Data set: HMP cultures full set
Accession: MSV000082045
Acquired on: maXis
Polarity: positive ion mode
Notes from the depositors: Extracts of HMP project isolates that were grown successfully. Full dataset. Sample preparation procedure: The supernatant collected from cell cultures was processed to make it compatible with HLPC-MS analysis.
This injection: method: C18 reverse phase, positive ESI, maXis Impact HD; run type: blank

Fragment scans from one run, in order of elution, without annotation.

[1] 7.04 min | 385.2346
m/e	norm. int.
385.2375	1.00
338.3472	0.14
383.2106	0.10
369.1491	0.09
116.0040	0.08
383.1323	0.08
137.0322	0.07
348.1336	0.07
153.0902	0.07
183.0983	0.06
303.3121	0.06
190.0229	0.06
197.0750	0.06
139.0990	0.06
151.0536	0.06
212.1499	0.06
146.0662	0.06
182.9621	0.06
207.2131	0.06
319.0500	0.06
85.1057	0.06
123.1261	0.06

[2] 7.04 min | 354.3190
m/e	norm. int.
331.3045	1.00
313.2926	0.61
332.3068	0.35
77.0044	0.29
131.0886	0.29
117.0742	0.25
147.0845	0.17
75.0255	0.16
295.2811	0.15
95.0159	0.13
113.0790	0.13
314.2988	0.13
354.3165	0.11
149.0997	0.10
97.0471	0.09
89.0419	0.09
101.0419	0.08
121.0687	0.07
79.0213	0.07
85.0475	0.07
349.3083	0.07
111.0621	0.06

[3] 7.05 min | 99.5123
m/e	norm. int.
88.0048	1.00
97.0097	0.67
87.0052	0.50
96.0102	0.31
98.0086	0.22
80.9391	0.12
88.9990	0.12
77.9980	0.11
93.0027	0.10
84.9964	0.10

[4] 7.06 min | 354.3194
m/e	norm. int.
331.3018	1.00
313.2914	0.68
332.3064	0.32
131.0884	0.29
117.0732	0.26
95.0164	0.22
354.3197	0.22
77.0055	0.21
295.2846	0.18
314.2967	0.17
75.0262	0.14
99.0631	0.13
121.0666	0.10
147.0851	0.10
113.0787	0.09
129.0729	0.09
93.0354	0.08
97.0475	0.07
111.0631	0.07
333.3004	0.07
85.0470	0.06
127.0936	0.06

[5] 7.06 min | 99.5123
m/e	norm. int.
97.0081	1.00
88.0032	0.75
96.0104	0.63
98.0072	0.50
79.0168	0.16
87.0024	0.14
89.0002	0.14
74.9378	0.07
89.8814	0.05

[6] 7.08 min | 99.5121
m/e	norm. int.
97.0106	1.00
87.0038	0.68
88.0038	0.44
89.0034	0.22
90.9920	0.14
79.9965	0.11
96.0056	0.10
77.9975	0.10
93.0001	0.09
74.9319	0.09
78.9962	0.07
76.9318	0.06

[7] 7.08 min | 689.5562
m/e	norm. int.
331.3040	1.00
523.9063	0.64
524.4121	0.36
244.9595	0.25
524.9067	0.24
525.4059	0.21
356.2957	0.20
525.9087	0.20
313.2943	0.19
377.7792	0.18
523.4132	0.18
378.2788	0.15
252.9851	0.15
367.2759	0.15
198.0107	0.14
514.9100	0.14
354.2910	0.13
147.0856	0.13
181.0485	0.13
227.9561	0.13
195.0032	0.12
271.1098	0.12

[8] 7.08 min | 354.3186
m/e	norm. int.
331.3027	1.00
313.2919	0.60
77.0040	0.32
117.0733	0.31
99.0619	0.30
332.3058	0.24
131.0880	0.20
295.2799	0.17
113.0769	0.16
75.0276	0.16
354.3140	0.16
314.2929	0.16
95.0141	0.14
147.0826	0.12
145.1047	0.10
135.0832	0.10
129.0715	0.10
101.0416	0.09
111.1194	0.09
107.0539	0.08
103.0577	0.08
315.2975	0.07

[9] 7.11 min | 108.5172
m/e	norm. int.
87.0036	1.00
96.0098	0.75
95.0121	0.53
77.9993	0.44
97.0081	0.21
86.0017	0.18
98.0149	0.17
82.0632	0.14
105.9788	0.13
79.0169	0.11
92.9457	0.11
89.0093	0.11
96.0848	0.09
99.9497	0.08
90.9060	0.07

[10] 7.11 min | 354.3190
m/e	norm. int.
331.3030	1.00
313.2918	0.70
77.0047	0.37
131.0885	0.31
332.3071	0.29
314.2959	0.23
75.0264	0.21
295.2816	0.20
99.0627	0.20
95.0152	0.18
354.3185	0.17
117.0725	0.12
147.0841	0.10
101.0398	0.09
129.0707	0.09
113.0780	0.07
79.0210	0.07
97.0462	0.07
103.0587	0.07
93.0364	0.07
115.0561	0.06
89.0424	0.06

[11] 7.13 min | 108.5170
m/e	norm. int.
87.0044	1.00
86.0061	0.28
77.9973	0.25
96.0086	0.11
95.0097	0.09
98.9386	0.07
105.0104	0.06

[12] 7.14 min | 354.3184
m/e	norm. int.
331.3031	1.00
313.2920	0.48
131.0890	0.40
75.0257	0.32
77.0050	0.31
147.0839	0.23
117.0727	0.21
332.3023	0.21
113.0770	0.18
314.2888	0.18
99.0630	0.14
354.3175	0.13
295.2801	0.13
95.0156	0.11
145.1049	0.09
121.0693	0.08
135.0832	0.08
149.0995	0.08
97.1022	0.08
79.0211	0.07
129.0731	0.07
333.3040	0.07

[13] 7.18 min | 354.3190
m/e	norm. int.
331.3034	1.00
313.2924	0.52
77.0048	0.27
75.0270	0.26
295.2802	0.24
131.0895	0.23
99.0624	0.22
332.3088	0.21
113.0781	0.17
117.0748	0.17
314.2946	0.15
79.0212	0.15
147.0826	0.12
101.0417	0.10
97.0488	0.10
95.0156	0.10
89.0417	0.09
129.0737	0.09
354.3195	0.08
315.2911	0.08
121.0658	0.08
85.0454	0.08

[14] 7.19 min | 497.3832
m/e	norm. int.
497.3770	1.00
475.3977	0.23
139.0830	0.18
223.1168	0.16
495.2535	0.15
495.3198	0.14
277.2729	0.14
252.1290	0.13
195.0692	0.13
477.4469	0.13
90.9755	0.12
218.8725	0.11
239.1098	0.11
264.7699	0.11
495.3976	0.10
283.8459	0.10
118.9935	0.09
133.0308	0.09
166.0843	0.09
260.9427	0.09
268.9484	0.09
251.1143	0.09

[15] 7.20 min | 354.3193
m/e	norm. int.
331.3042	1.00
313.2908	0.57
77.0059	0.34
332.3069	0.29
354.3203	0.24
131.0881	0.20
117.0738	0.20
95.0147	0.18
75.0251	0.17
99.0629	0.16
295.2835	0.14
113.0786	0.13
314.2928	0.10
296.2886	0.09
147.0845	0.09
89.0427	0.09
93.0357	0.08
127.0932	0.08
129.0716	0.08
79.0204	0.08
101.0423	0.06
125.1352	0.06

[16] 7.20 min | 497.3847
m/e	norm. int.
497.3783	1.00
391.2990	0.12
239.1085	0.11
223.1184	0.11
494.3425	0.09
495.2951	0.09
422.2537	0.08
147.0653	0.08
137.0544	0.08
437.1748	0.07
221.1252	0.07
83.0111	0.06
286.1309	0.06
149.1300	0.06
164.0451	0.06
303.7952	0.06
411.1800	0.06
230.9577	0.06
284.1618	0.05
379.2924	0.05
168.0452	0.05
168.9479	0.05

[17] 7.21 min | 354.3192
m/e	norm. int.
331.3026	1.00
313.2935	0.45
332.3068	0.27
131.0884	0.27
117.0726	0.21
99.0615	0.21
314.2941	0.15
95.0160	0.15
295.2834	0.15
75.0265	0.14
79.0215	0.13
77.0058	0.13
113.0781	0.12
147.0853	0.12
354.3155	0.12
121.0673	0.09
101.0412	0.08
85.0457	0.08
149.1000	0.07
83.0847	0.07
107.0537	0.07
93.0383	0.06

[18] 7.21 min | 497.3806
m/e	norm. int.
497.3822	1.00
116.0721	0.11
495.4044	0.08
223.1210	0.08
137.0103	0.06
171.0145	0.06
137.0597	0.06
288.0916	0.06
439.2471	0.05
172.9858	0.05
311.1411	0.05
184.0707	0.05
117.0695	0.04
134.9772	0.04
269.0584	0.04
339.1543	0.04
183.1369	0.04
476.3856	0.04
495.2201	0.04
98.9211	0.04
141.0922	0.04
153.1361	0.04

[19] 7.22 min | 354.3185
m/e	norm. int.
331.3030	1.00
313.2932	0.66
77.0055	0.32
131.0885	0.31
332.3070	0.30
147.0835	0.20
95.0162	0.20
117.0732	0.20
354.3151	0.19
99.0633	0.18
75.0261	0.14
314.2958	0.13
79.0214	0.12
113.0789	0.12
295.2793	0.12
97.1014	0.10
285.2626	0.08
121.0672	0.08
85.0470	0.08
101.0415	0.08
129.0726	0.07
127.0925	0.07

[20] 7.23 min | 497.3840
m/e	norm. int.
497.3888	1.00
307.0381	0.12
121.0111	0.11
153.0029	0.09
337.1997	0.09
391.3073	0.08
277.1758	0.08
415.0849	0.08
476.3935	0.07
253.1346	0.07
311.1368	0.07
495.3210	0.07
185.8923	0.07
297.1150	0.07
293.0690	0.06
133.0882	0.06
178.0355	0.06
161.0949	0.06
177.0195	0.05
457.3890	0.05
484.3363	0.05
494.2942	0.05

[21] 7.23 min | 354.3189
m/e	norm. int.
331.3025	1.00
313.2924	0.54
77.0052	0.30
117.0729	0.26
295.2809	0.21
332.3067	0.21
99.0617	0.20
131.0881	0.20
147.0834	0.18
75.0264	0.18
354.3210	0.13
314.2979	0.10
89.0408	0.08
101.0412	0.08
93.0383	0.07
333.2975	0.07
85.1007	0.07
129.0727	0.06
135.0838	0.06
95.0160	0.06
85.0455	0.06
113.0781	0.05

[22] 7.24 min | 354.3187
m/e	norm. int.
331.3022	1.00
313.2924	0.46
332.3065	0.31
77.0051	0.29
117.0726	0.28
131.0885	0.27
75.0256	0.23
147.0840	0.21
95.0160	0.19
314.2950	0.19
99.0628	0.17
295.2809	0.13
354.3162	0.11
85.1011	0.11
113.0776	0.10
79.0209	0.09
101.0427	0.08
129.0722	0.07
89.0415	0.07
111.0632	0.07
149.0995	0.06
333.3068	0.05

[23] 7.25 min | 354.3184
m/e	norm. int.
331.3020	1.00
313.2920	0.70
332.3067	0.36
117.0724	0.29
77.0054	0.22
131.0886	0.21
354.3163	0.21
113.0770	0.19
147.0827	0.17
314.2939	0.17
75.0257	0.16
295.2812	0.16
121.0663	0.13
99.0618	0.13
95.0161	0.12
89.0420	0.11
79.0205	0.08
145.1040	0.08
93.0368	0.08
129.0729	0.07
101.0427	0.07
349.3131	0.07

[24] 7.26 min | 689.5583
m/e	norm. int.
331.3016	1.00
524.9063	0.95
355.2832	0.80
524.4132	0.73
523.4131	0.67
523.9065	0.48
525.4070	0.46
525.9114	0.41
354.2877	0.38
332.3040	0.30
356.2923	0.28
378.2704	0.26
313.2904	0.23
515.4174	0.23
526.4158	0.21
353.2773	0.20
367.7724	0.19
403.2430	0.17
368.2686	0.16
366.7650	0.16
508.2824	0.15
687.4417	0.15

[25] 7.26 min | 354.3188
m/e	norm. int.
331.3039	1.00
313.2940	0.59
131.0888	0.37
117.0737	0.26
295.2798	0.22
354.3203	0.22
332.3050	0.21
77.0048	0.21
99.0615	0.18
75.0256	0.16
113.0767	0.16
314.2978	0.16
147.0839	0.15
79.0214	0.15
95.0159	0.15
111.0614	0.09
129.0750	0.09
149.1014	0.08
296.2868	0.07
132.0879	0.07
121.0641	0.07
333.3092	0.06

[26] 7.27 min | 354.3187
m/e	norm. int.
331.3013	1.00
313.2938	0.51
131.0890	0.29
77.0049	0.21
354.3193	0.19
117.0732	0.19
332.3037	0.18
95.0150	0.16
75.0259	0.16
314.2951	0.15
295.2816	0.14
113.0783	0.12
147.0834	0.12
99.0639	0.10
93.0361	0.07
89.0419	0.07
129.0722	0.07
79.0198	0.06
103.0590	0.05
97.1010	0.05
101.0422	0.05
296.2809	0.05

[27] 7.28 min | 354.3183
m/e	norm. int.
331.3022	1.00
313.2924	0.59
332.3063	0.47
77.0047	0.34
99.0618	0.31
75.0267	0.28
117.0738	0.26
314.2946	0.26
131.0883	0.21
147.0836	0.19
101.0422	0.17
354.3217	0.17
95.0154	0.16
113.0782	0.14
295.2843	0.13
103.0567	0.11
349.3100	0.10
89.0442	0.10
79.0200	0.08
333.3082	0.08
111.0594	0.08
111.1172	0.07

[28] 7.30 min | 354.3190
m/e	norm. int.
331.3029	1.00
313.2937	0.69
131.0883	0.35
117.0723	0.29
77.0053	0.28
332.3045	0.28
354.3215	0.25
99.0622	0.23
295.2826	0.19
113.0775	0.18
314.2943	0.18
75.0245	0.15
101.0419	0.12
85.0492	0.10
129.0730	0.10
95.0162	0.09
147.0822	0.09
121.0668	0.08
103.0576	0.08
149.1002	0.07
83.0863	0.07
333.3002	0.06

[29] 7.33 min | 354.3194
m/e	norm. int.
331.3042	1.00
313.2901	0.44
332.3043	0.23
131.0891	0.22
295.2820	0.19
354.3234	0.19
75.0259	0.18
113.0773	0.14
117.0723	0.13
77.0051	0.13
99.0621	0.11
95.0152	0.11
147.0845	0.09
314.2944	0.09
349.3162	0.08
333.3041	0.08
121.0677	0.07
97.0464	0.06
149.0990	0.05
296.2831	0.05
85.0450	0.05
79.0214	0.05

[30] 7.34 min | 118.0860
m/e	norm. int.
118.0876	1.00
88.0048	0.21
76.9316	0.12
94.9414	0.10
112.9530	0.09
104.9421	0.09

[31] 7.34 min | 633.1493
m/e	norm. int.
633.1447	1.00
357.0702	0.17
225.0449	0.16
372.1031	0.13
373.1069	0.13
209.0840	0.10
360.0238	0.09
175.8968	0.09
322.8517	0.09
239.0791	0.09
224.0745	0.08
630.2850	0.08
207.0403	0.08
299.0595	0.08
132.9653	0.08
226.0427	0.08
319.1858	0.08
195.9443	0.08
251.0474	0.08
233.0577	0.07
264.1682	0.07
371.0918	0.07

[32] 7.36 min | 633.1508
m/e	norm. int.
633.1503	1.00
373.1006	0.08
357.0656	0.06
355.0677	0.03
223.0649	0.03
225.0512	0.03
301.0633	0.03
372.1006	0.02
356.0705	0.02
266.9992	0.02
224.0677	0.02
371.1030	0.02
285.0093	0.02
297.0814	0.02
374.1032	0.02
287.0149	0.02
227.0414	0.02
431.0860	0.02
286.0107	0.01
299.0740	0.01
226.0512	0.01
268.9985	0.01

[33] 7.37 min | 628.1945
m/e	norm. int.
371.1019	1.00
223.0636	0.79
355.0703	0.79
299.0634	0.63
225.0436	0.63
372.1042	0.38
207.0318	0.36
285.0092	0.33
266.9979	0.30
297.0837	0.26
429.0895	0.23
281.0505	0.20
356.0741	0.20
445.1213	0.20
137.0087	0.18
373.1008	0.16
283.0322	0.15
357.0701	0.14
298.0823	0.12
191.0009	0.12
300.0660	0.12
224.0651	0.11

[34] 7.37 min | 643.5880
m/e	norm. int.
643.5847	1.00
121.0128	0.75
137.0077	0.65
171.0151	0.41
153.0058	0.28
391.3036	0.28
155.0190	0.26
154.0008	0.10
118.9954	0.10
392.3223	0.09
122.0150	0.09
641.4807	0.09
373.2857	0.06
625.5957	0.06
138.9980	0.05
149.1038	0.05
161.0290	0.05
245.8044	0.05
131.0549	0.04
253.0725	0.04
475.1860	0.04
133.0146	0.04

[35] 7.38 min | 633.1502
m/e	norm. int.
633.1505	1.00
373.1020	0.06
357.0684	0.05
371.1007	0.03
356.0707	0.03
355.0703	0.03
223.0600	0.03
372.1007	0.02
225.0499	0.02
374.0934	0.02
358.0687	0.02
227.0393	0.02
299.0640	0.02
226.0425	0.02
301.0585	0.02
285.0060	0.01
297.0841	0.01
224.0599	0.01
431.0816	0.01
447.1179	0.01
448.1081	0.01
149.0458	0.01

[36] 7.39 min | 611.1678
m/e	norm. int.
355.0680	1.00
371.1016	0.93
285.0089	0.53
299.0608	0.46
225.0438	0.32
372.0988	0.32
357.0610	0.29
223.0603	0.27
266.9998	0.27
281.0495	0.22
356.0753	0.18
360.0260	0.17
286.0108	0.15
429.0831	0.15
373.0808	0.14
268.0027	0.14
268.9834	0.14
445.1232	0.13
270.9747	0.12
207.0306	0.12
300.0593	0.11
239.0894	0.11

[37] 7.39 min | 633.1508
m/e	norm. int.
633.1496	1.00
373.1012	0.10
225.0490	0.07
357.0628	0.06
358.0667	0.06
431.0888	0.06
299.0510	0.05
447.1216	0.04
355.0814	0.04
223.0683	0.04
269.0022	0.03
372.0964	0.03
371.1064	0.02
227.0241	0.02
281.0495	0.02
446.1458	0.02
573.1960	0.02
430.0940	0.02
196.9562	0.02
286.0098	0.02
300.0664	0.02
429.0968	0.02

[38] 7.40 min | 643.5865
m/e	norm. int.
643.5856	1.00
137.0084	0.39
171.0150	0.37
121.0140	0.33
391.3067	0.29
153.0039	0.19
155.0196	0.13
138.0081	0.11
118.9994	0.09
392.3047	0.08
75.0248	0.08
641.4716	0.07
626.5622	0.05
139.0046	0.04
154.0053	0.04
285.0357	0.04
273.1106	0.03
276.9662	0.03
593.3696	0.03
228.8806	0.03
122.9984	0.03
139.0255	0.03

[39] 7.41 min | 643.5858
m/e	norm. int.
643.5871	1.00
137.0084	0.54
121.0143	0.51
391.3071	0.40
171.0130	0.33
153.0027	0.24
155.0189	0.19
122.0135	0.15
138.0089	0.12
392.3123	0.10
640.3282	0.06
155.0017	0.05
104.9816	0.05
75.0240	0.05
167.1062	0.05
584.0078	0.05
139.0115	0.04
342.1682	0.04
162.0398	0.04
173.0129	0.04
119.9976	0.04
389.2932	0.04

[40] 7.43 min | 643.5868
m/e	norm. int.
643.5845	1.00
121.0136	0.70
137.0080	0.50
153.0035	0.39
171.0155	0.28
391.3078	0.25
392.3051	0.13
118.9980	0.10
155.0192	0.08
641.4780	0.06
75.0255	0.06
173.0096	0.06
139.0034	0.05
122.0145	0.05
138.0025	0.05
393.3078	0.05
190.0043	0.05
140.0297	0.04
154.9998	0.04
399.2493	0.04
444.8047	0.04
297.8689	0.04

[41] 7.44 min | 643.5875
m/e	norm. int.
643.5875	1.00
137.0094	0.32
121.0125	0.31
391.3101	0.30
153.0010	0.30
171.0144	0.29
155.0207	0.17
118.9980	0.13
120.9945	0.07
392.3057	0.07
122.0174	0.06
138.9902	0.06
75.0248	0.06
139.0194	0.05
559.4332	0.05
80.9426	0.04
173.0152	0.04
627.4403	0.04
323.1050	0.04
373.3026	0.04
641.3311	0.04
172.0299	0.03

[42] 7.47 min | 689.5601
m/e	norm. int.
524.4122	1.00
331.2970	0.54
523.4125	0.49
525.4109	0.48
355.2927	0.43
523.9185	0.41
524.9138	0.40
332.3040	0.39
525.9042	0.38
354.2847	0.34
179.0030	0.27
368.2657	0.25
522.9076	0.23
268.0083	0.22
353.2821	0.22
377.2794	0.22
534.9141	0.21
356.2911	0.20
522.4075	0.20
525.9602	0.20
313.2943	0.19
206.9913	0.19

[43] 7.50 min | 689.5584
m/e	norm. int.
331.3003	1.00
524.4136	0.81
523.4144	0.46
525.4109	0.31
524.9125	0.30
377.2733	0.27
355.2852	0.23
368.2736	0.14
523.9113	0.12
367.2861	0.11
526.4071	0.11
333.3092	0.11
313.2911	0.11
356.2751	0.10
266.9989	0.10
369.2690	0.10
534.4070	0.09
545.9189	0.09
171.0171	0.09
545.4268	0.09
332.3068	0.09
331.2562	0.09

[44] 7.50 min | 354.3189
m/e	norm. int.
331.3028	1.00
313.2922	0.55
117.0732	0.34
77.0050	0.28
99.0622	0.28
131.0880	0.28
75.0250	0.25
332.3077	0.24
295.2820	0.24
147.0837	0.22
314.2940	0.18
354.3205	0.14
95.0154	0.12
113.0796	0.10
101.0426	0.07
121.0696	0.07
79.0194	0.07
89.0425	0.07
125.1328	0.07
135.0823	0.07
93.0367	0.06
127.0920	0.06

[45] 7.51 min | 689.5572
m/e	norm. int.
331.3052	1.00
524.4070	0.49
525.4089	0.48
523.9153	0.36
524.9131	0.36
355.2804	0.34
354.2863	0.32
356.2862	0.25
514.9077	0.24
523.3990	0.24
525.9184	0.23
522.9296	0.18
366.7730	0.17
369.2641	0.16
77.0027	0.15
378.2717	0.15
229.0059	0.15
533.4110	0.14
332.2905	0.14
166.9463	0.12
514.4161	0.12
353.2853	0.12

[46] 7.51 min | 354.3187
m/e	norm. int.
331.3045	1.00
313.2931	0.67
75.0259	0.27
117.0726	0.22
354.3177	0.21
295.2849	0.19
131.0885	0.18
113.0798	0.17
99.0631	0.17
95.0151	0.15
332.3062	0.15
77.0063	0.14
314.2974	0.14
85.0470	0.13
147.0828	0.13
121.0682	0.12
135.0831	0.09
101.0430	0.08
149.0974	0.08
349.3154	0.08
103.0575	0.08
129.0737	0.06

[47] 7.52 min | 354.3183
m/e	norm. int.
331.3035	1.00
313.2939	0.44
131.0888	0.30
332.3061	0.21
147.0819	0.17
77.0054	0.16
314.2975	0.15
295.2826	0.14
95.0166	0.14
117.0726	0.11
101.0405	0.11
75.0256	0.11
354.3173	0.10
99.0626	0.09
129.0710	0.06
145.1050	0.05
135.0818	0.05
89.0389	0.05
333.3028	0.05
113.0757	0.04
296.2829	0.04
121.0649	0.04

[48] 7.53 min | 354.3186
m/e	norm. int.
331.3036	1.00
313.2921	0.56
332.3065	0.27
77.0050	0.21
131.0886	0.20
147.0841	0.17
117.0732	0.14
295.2790	0.14
113.0773	0.14
354.3192	0.14
99.0624	0.14
314.2917	0.12
95.0169	0.12
75.0245	0.11
79.0197	0.09
349.3172	0.09
145.1057	0.07
107.0504	0.06
89.0415	0.05
333.2979	0.05
129.0747	0.05
103.0573	0.05

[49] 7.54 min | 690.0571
m/e	norm. int.
524.4048	1.00
331.3037	0.98
525.4118	0.79
524.9084	0.74
523.4142	0.62
355.2849	0.38
523.9109	0.34
525.9146	0.31
514.3995	0.29
522.9025	0.28
377.2717	0.26
368.2679	0.23
366.7704	0.23
356.2951	0.19
349.3124	0.18
267.0056	0.16
353.2802	0.16
527.4225	0.16
534.9054	0.16
332.3083	0.16
403.2212	0.14
153.0028	0.14

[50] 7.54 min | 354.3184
m/e	norm. int.
331.3019	1.00
313.2909	0.65
77.0053	0.37
117.0750	0.35
131.0878	0.32
99.0629	0.29
75.0258	0.19
147.0848	0.18
332.3060	0.17
295.2805	0.14
95.0146	0.14
314.2978	0.14
113.0762	0.13
129.0742	0.13
145.1042	0.11
333.3070	0.10
354.3205	0.10
296.2803	0.10
97.0471	0.09
101.0419	0.09
93.0364	0.07
103.0586	0.07

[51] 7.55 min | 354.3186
m/e	norm. int.
331.3036	1.00
313.2930	0.43
332.3094	0.33
131.0876	0.26
147.0827	0.21
354.3217	0.18
75.0256	0.17
295.2849	0.16
117.0739	0.15
77.0048	0.13
314.2965	0.13
99.0628	0.09
349.3109	0.09
113.0785	0.09
97.0471	0.08
95.0151	0.07
107.0518	0.07
101.0415	0.06
79.0182	0.06
121.0669	0.06
115.0561	0.05
145.1062	0.05

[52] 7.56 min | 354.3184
m/e	norm. int.
331.3022	1.00
313.2914	0.63
117.0730	0.32
332.3070	0.27
354.3196	0.26
77.0047	0.25
131.0890	0.24
295.2794	0.23
147.0841	0.19
99.0619	0.19
314.2966	0.18
113.0779	0.17
129.0714	0.13
97.0471	0.12
95.0148	0.11
79.0213	0.11
75.0250	0.11
121.0677	0.11
101.0418	0.07
349.3186	0.07
89.0433	0.07
93.0353	0.06

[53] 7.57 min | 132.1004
m/e	norm. int.
97.0097	1.00
88.0047	0.56
86.0947	0.33
111.0209	0.25
100.0095	0.23
101.0159	0.20
110.0150	0.19
132.1018	0.19
112.0180	0.16
120.0208	0.15
106.0171	0.14
98.0079	0.14
79.0008	0.12
79.9972	0.09
90.1065	0.09
107.0113	0.08
118.0217	0.07
99.9469	0.07
92.8975	0.06
83.0481	0.06
109.1038	0.06
121.9709	0.05

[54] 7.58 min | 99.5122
m/e	norm. int.
97.0101	1.00
88.0049	0.31
98.0045	0.31
78.9974	0.29
87.0048	0.18
96.0134	0.15
88.9989	0.10
84.1119	0.09
90.9568	0.05

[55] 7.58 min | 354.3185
m/e	norm. int.
331.3053	1.00
313.2937	0.42
332.3050	0.28
117.0737	0.24
314.2949	0.22
99.0636	0.19
131.0870	0.15
75.0259	0.15
135.0827	0.15
149.1013	0.13
77.0069	0.12
295.2825	0.10
85.0473	0.09
147.0839	0.08
145.1021	0.08
349.3181	0.07
76.0256	0.07
113.0768	0.07
83.0850	0.07
129.0724	0.07
101.0414	0.06
79.0251	0.06

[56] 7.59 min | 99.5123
m/e	norm. int.
97.0087	1.00
88.0047	0.91
89.0019	0.29
87.0031	0.21
98.0046	0.18
80.9724	0.10
82.0648	0.10
74.9391	0.06

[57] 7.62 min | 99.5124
m/e	norm. int.
88.0044	1.00
97.0095	0.91
87.0039	0.37
96.0089	0.29
98.0085	0.26
88.9997	0.16
78.9981	0.14
74.9389	0.05

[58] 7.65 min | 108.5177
m/e	norm. int.
87.0041	1.00
96.0094	0.14
86.0043	0.12
82.9970	0.07
97.0113	0.05

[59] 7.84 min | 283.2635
m/e	norm. int.
283.2662	1.00
259.8845	0.18
95.0823	0.17
210.8870	0.16
261.8886	0.15
156.0078	0.13
101.0604	0.12
192.8744	0.11
219.8767	0.11
228.1320	0.11
223.1653	0.10
231.8931	0.10
230.8529	0.10
81.0689	0.09
115.9689	0.09
241.8873	0.09
85.0274	0.08
260.9048	0.08
279.8966	0.07
222.8694	0.06

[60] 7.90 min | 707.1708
m/e	norm. int.
707.1685	1.00
373.1023	0.08
300.0612	0.07
223.0686	0.07
371.0992	0.05
355.0644	0.05
225.0449	0.05
226.0487	0.05
356.0699	0.05
301.0591	0.05
372.1034	0.04
299.0807	0.04
357.0686	0.04
266.9955	0.04
299.0606	0.04
429.0797	0.04
224.0587	0.03
268.9768	0.03
431.0831	0.03
563.5064	0.03
283.0360	0.03
564.4894	0.03
